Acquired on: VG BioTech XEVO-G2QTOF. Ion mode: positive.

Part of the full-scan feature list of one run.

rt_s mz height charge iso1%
124 233.978 1.4e2 - -
124 292.048 1.4e2 - -
124 182.983 3.4e2 - -
124 303.084 2.5e2 - -
124 318.038 1.3e2 - -
125 282.155 1.1e2 - -
125 120.082 1.9e2 - -
125 171.993 2.0e2 - -
125 169.978 2.5e2 - -
125 539.120 1.7e2 - -
125 148.063 1.5e2 - -
125 605.258 1.1e2 - -
126 310.188 1.5e2 - -
126 184.983 1.4e2 - -
126 209.043 1.4e2 - -
126 210.076 2.5e2 - -
126 110.020 1.9e2 - -
126 251.139 1.6e2 - -
126 606.239 1.4e2 - -
126 114.971 1.4e2 - -
126 130.048 1.1e2 - -
127 310.058 1.4e2 - -
127 149.927 1.1e2 - -
128 88.110 2.7e2 - -
128 606.226 1.6e2 - -
128 89.505 1.1e2 - -
129 286.139 2.7e2 - -
129 605.212 2.3e2 - -
129 225.086 1.1e2 - -
129 311.127 1.1e2 - -
129 308.088 1.9e2 - -
129 127.070 1.8e2 - -
129 156.964 1.3e2 - -
129 150.073 1.1e2 - -
129 182.983 2.7e2 - -
129 467.060 1.6e2 - -
129 460.204 1.2e2 - -
129 409.052 1.9e2 - -
129 139.005 1.6e2 - -
130 467.044 2.9e2 - -
130 181.049 1.2e2 - -
130 193.067 2.6e2 - -
130 350.097 2.0e2 - -
130 426.031 1.6e2 - -
130 390.134 1.5e2 - -
130 98.984 1.2e2 - -
130 113.060 1.3e2 - -
131 148.058 1.5e2 - -
131 373.110 1.4e2 - -
131 271.069 1.3e2 - -
131 139.037 2.9e2 - -
131 328.195 2.2e2 - -
131 121.083 1.8e2 - -
131 129.056 1.2e2 - -
131 129.019 1.7e2 - -
131 157.047 1.5e2 - -
132 443.161 2.4e2 - -
132 468.049 1.2e2 - -
132 234.108 2.2e2 - -
132 171.990 1.4e2 - -
132 199.985 1.3e2 - -
132 234.120 1.7e2 - -
133 186.951 1.2e2 - -
133 291.085 1.1e2 - -
133 158.000 1.3e2 - -
133 113.060 1.1e2 - -
133 130.963 3.1e2 - -
133 153.130 1.3e2 - -
134 123.046 2.5e2 - -
134 249.123 2.0e2 - -
134 182.985 2.6e2 - -
134 171.993 2.2e2 - -
135 193.072 3.3e2 - -
135 113.967 1.6e2 - -
135 538.200 1.6e2 - -
136 209.086 3.7e2 - -
136 103.056 1.6e2 - -
137 209.094 2.4e2 - -
137 121.063 2.2e2 - -
137 308.097 1.7e2 - -
138 135.068 2.0e2 - -
138 147.930 1.2e2 - -
139 158.075 1.9e2 - -
139 184.983 1.4e2 - -
139 199.987 1.2e2 - -
139 169.976 2.3e2 - -
140 192.058 1.2e2 - -
140 111.020 3.4e2 - -
140 102.033 1.2e2 - -
141 126.040 1.7e2 - -
141 158.008 1.1e2 - -
141 186.948 1.5e2 - -
141 171.989 2.8e2 - -
141 171.146 1.6e2 - -
142 154.990 1.2e2 - -
142 128.947 3.0e2 - -
142 202.946 2.5e2 - -
142 199.987 1.8e2 - -
142 605.246 1.1e2 - -
142 418.171 2.1e2 - -
142 158.080 2.1e2 - -
142 182.980 1.4e2 - -
142 120.081 3.6e2 - -
142 129.016 2.6e2 - -
142 169.981 2.4e2 - -
143 483.204 1.6e2 - -
143 186.953 2.0e2 - -
143 156.964 1.7e2 - -
143 115.075 1.4e2 - -
143 200.093 1.2e2 - -
143 111.984 1.1e2 - -
143 279.135 3.6e2 - -
143 169.974 1.7e2 - -
143 98.983 1.1e2 - -
144 186.958 3.0e2 - -
144 113.963 1.1e2 - -
144 184.097 2.8e2 - -
144 139.038 2.1e2 - -
144 202.951 3.5e2 - -
144 113.060 1.1e2 - -
145 373.111 2.6e2 - -
145 166.091 1.8e2 - -
145 163.036 2.2e2 - -
145 163.039 1.7e2 - -
145 112.017 1.1e2 - -
147 355.098 2.4e2 - -
147 234.109 1.1e2 - -
147 249.115 1.1e2 - -
148 199.983 1.1e2 - -
148 158.080 3.7e2 - -
148 155.036 1.2e2 - -
148 182.985 3.0e2 - -
148 605.237 2.4e2 - -
148 283.169 2.3e2 - -
149 355.115 1.2e2 - -
149 169.967 1.6e2 - -
149 283.157 1.2e2 - -
149 111.019 3.5e2 - -
149 129.016 2.3e2 - -
149 130.960 2.0e2 - -
149 96.960 1.2e2 - -
149 398.185 1.2e2 - -
150 113.965 2.1e2 - -
150 102.031 1.5e2 - -
150 148.059 1.2e2 - -
150 158.004 1.1e2 - -
150 171.996 2.3e2 - -
150 153.093 1.1e2 - -
150 110.017 2.0e2 - -
151 236.143 1.3e2 - -
151 130.048 1.2e2 - -
151 129.018 1.9e2 - -
151 159.966 1.5e2 - -
151 98.986 1.4e2 - -
151 153.089 1.4e2 - -
151 128.954 1.9e2 - -
151 89.507 1.4e2 - -
152 154.991 1.7e2 - -
152 184.984 1.4e2 - -
152 171.993 2.4e2 - -
152 158.001 1.5e2 - -
153 251.133 3.1e2 - -
153 148.060 1.3e2 - -
153 177.052 1.3e2 - -
153 199.986 1.8e2 - -
153 153.052 1.3e2 - -
153 159.960 1.3e2 - -
154 195.064 1.9e2 - -
154 646.264 1.4e2 - -
154 207.049 1.8e2 - -
154 281.098 1.3e2 - -
155 135.099 2.1e2 - -
155 335.107 2.1e2 - -
155 139.038 3.2e2 - -
155 141.958 3.2e2 - -
155 202.951 3.0e2 - -
157 168.066 2.0e2 - -
157 115.073 1.6e2 - -
157 112.018 1.6e2 - -
157 984.355 1.2e2 - -
157 98.984 1.2e2 - -
157 147.929 1.1e2 - -
158 265.151 1.4e2 - -
158 186.958 3.7e2 - -
158 141.955 1.7e2 - -
158 166.087 1.4e2 - -
158 484.198 1.4e2 - -
158 141.091 1.1e2 - -
158 182.986 2.6e2 - -
159 110.021 2.6e2 - -
159 129.017 1.1e2 - -
159 474.101 2.4e2 - -
159 745.132 1.4e2 - -
159 115.076 1.1e2 - -
159 308.090 1.7e2 - -
159 142.122 1.2e2 - -
159 499.119 2.8e2 - -
159 374.074 1.6e2 - -
160 736.156 3.3e2 - -
160 735.155 2.4e2 - -
160 763.114 2.0e2 - -
160 723.178 2.0e2 - -
160 149.931 1.3e2 - -
160 337.091 1.1e2 - -
160 158.001 1.1e2 - -
161 747.159 3.4e2 - -
161 747.136 1.8e2 - -
161 394.586 1.7e2 - -
161 659.167 1.4e2 - -
161 251.135 1.2e2 - -
161 171.989 1.1e2 - -
161 705.186 2.4e2 - -
161 706.155 1.7e2 - -
161 183.066 1.3e2 - -
162 341.061 2.9e2 - -
162 724.201 2.5e2 - -
162 130.972 1.4e2 - -
162 469.115 1.1e2 - -
162 223.134 1.1e2 - -
163 448.184 3.1e2 - -
163 803.121 2.0e2 - -
163 165.057 1.8e2 - -
163 516.105 1.7e2 - -
163 182.983 1.4e2 - -
163 749.169 1.2e2 - -
163 141.958 3.5e2 - -
163 147.043 2.0e2 - -
163 708.202 1.3e2 - -
163 186.949 1.5e2 - -
164 169.050 3.5e2 - -
164 202.953 2.8e2 - -
164 169.977 2.7e2 - -
164 149.930 1.4e2 - -
164 128.950 3.5e2 - -
164 449.193 2.1e2 - -
164 169.089 1.2e2 - -
164 447.151 1.1e2 - -
165 762.107 1.9e2 - -
165 199.988 1.5e2 - -
165 518.134 1.4e2 - -
165 273.059 1.4e2 - -
166 726.239 3.0e2 - -
166 726.214 2.6e2 - -
166 727.206 2.3e2 - -
166 693.188 1.6e2 - -
166 141.959 2.7e2 - -
167 747.135 2.4e2 - -
167 658.164 1.6e2 - -
167 382.056 1.4e2 - -
167 403.079 1.3e2 - -
167 691.207 2.7e2 - -
167 692.196 2.2e2 - -
167 265.150 1.8e2 - -
167 913.296 1.8e2 - -
167 89.506 1.4e2 - -
167 708.213 1.2e2 - -
168 308.096 1.2e2 - -
168 186.954 2.6e2 - -
168 913.274 1.8e2 - -
168 692.161 1.8e2 - -
168 192.067 1.5e2 - -
168 725.207 1.3e2 - -
169 660.166 3.3e2 - -
169 658.139 1.2e2 - -
169 406.208 2.8e2 - -
169 209.093 2.0e2 - -
169 154.987 1.2e2 - -
169 206.100 2.5e2 - -
170 186.959 3.1e2 - -
170 127.075 1.2e2 - -
170 724.195 1.1e2 - -
170 172.077 2.9e2 - -
170 337.092 1.6e2 - -
170 454.167 1.4e2 - -
170 137.061 1.3e2 - -
171 660.187 2.0e2 - -
171 179.034 3.7e2 - -
171 174.092 2.6e2 - -
171 727.222 2.3e2 - -
171 447.122 2.1e2 - -
171 737.166 1.8e2 - -
171 745.153 1.8e2 - -
172 355.107 3.4e2 - -
172 499.123 1.7e2 - -
172 803.131 1.5e2 - -
172 193.071 1.3e2 - -
172 735.648 3.2e2 2 80
172 130.065 2.2e2 - -
172 148.062 1.5e2 - -
172 341.081 1.4e2 - -
172 735.162 1.2e2 - -
172 803.161 1.1e2 - -
172 402.574 2.9e2 2 53
172 487.121 2.6e2 - -
172 182.985 2.4e2 - -
172 394.590 2.0e2 - -
172 736.649 1.7e2 - -
172 659.171 1.4e2 - -
172 1089.738 1.3e2 - -
172 89.504 1.2e2 - -
173 747.159 3.5e2 - -
173 266.164 3.4e2 - -
173 295.059 2.9e2 - -
173 382.062 2.5e2 - -
173 513.095 1.7e2 - -
173 356.112 1.7e2 - -
173 403.579 1.6e2 - -
173 447.118 2.9e2 - -
173 723.176 2.7e2 1 45
173 693.207 1.7e2 - -
173 724.204 1.5e2 - -
173 734.645 1.4e2 - -
173 762.121 1.2e2 - -
173 130.070 1.2e2 - -
175 141.959 2.7e2 - -
175 731.169 1.1e2 - -
176 708.176 3.0e2 - -
176 186.954 1.8e2 - -
176 305.063 1.8e2 - -
177 234.132 3.0e2 - -
177 774.241 1.3e2 - -
177 127.039 1.1e2 - -
177 467.116 2.3e2 - -
177 354.085 2.0e2 - -
177 305.074 1.1e2 - -
177 181.050 3.5e2 - -
177 407.127 3.0e2 - -
177 356.224 1.5e2 - -
177 115.073 1.2e2 - -
178 465.122 2.6e2 - -
178 202.952 2.2e2 - -
178 327.111 1.8e2 - -
178 179.033 1.6e2 - -
178 517.128 1.9e2 - -
178 113.966 1.7e2 - -
179 370.086 2.4e2 - -
179 154.990 2.3e2 - -
179 209.045 1.3e2 - -
179 309.103 1.1e2 - -
179 393.064 3.0e2 - -
179 129.056 1.2e2 - -
179 129.017 1.2e2 - -
179 391.035 1.1e2 - -
179 111.043 1.1e2 - -
179 595.168 3.3e2 - -
179 707.175 2.8e2 - -
179 721.159 1.1e2 - -
180 356.103 2.1e2 - -
180 614.185 1.2e2 - -
180 353.091 3.7e2 - -
180 691.178 1.8e2 - -
180 135.043 1.7e2 - -
180 169.973 1.4e2 - -
180 171.997 1.1e2 - -
181 595.152 2.2e2 - -
181 347.120 2.1e2 - -
181 169.977 2.1e2 - -
181 184.986 1.5e2 - -
181 199.986 1.2e2 - -
181 261.121 3.0e2 - -
181 128.947 2.9e2 - -
181 164.038 1.1e2 - -
181 111.020 2.5e2 - -
181 128.951 2.2e2 - -
181 365.130 2.0e2 - -
181 428.208 1.1e2 - -
182 171.992 2.4e2 - -
182 365.145 2.3e2 - -
182 169.087 1.2e2 - -
184 141.961 1.5e2 - -
184 129.053 1.3e2 - -
184 374.073 1.2e2 - -
185 762.120 3.3e2 - -
185 763.141 2.5e2 - -
185 735.154 2.4e2 - -
185 517.139 2.3e2 - -
185 726.229 1.7e2 - -
185 561.130 1.6e2 - -
185 193.070 1.1e2 - -
186 731.178 2.8e2 - -
186 139.038 1.5e2 - -
187 153.090 3.0e2 - -
187 455.025 1.5e2 - -
187 111.044 1.2e2 - -
187 377.088 1.2e2 - -
188 382.060 2.0e2 - -
188 454.018 1.6e2 - -
188 217.539 1.5e2 - -
188 1114.182 1.3e2 - -
189 757.215 2.3e2 - -
189 454.008 1.3e2 - -
189 308.090 1.1e2 - -
190 326.217 3.1e2 - -
190 319.112 1.7e2 - -
190 207.151 1.7e2 - -
190 142.122 1.4e2 - -
192 89.507 1.4e2 - -
193 171.994 2.1e2 - -
193 207.104 1.3e2 - -
193 177.057 1.4e2 - -
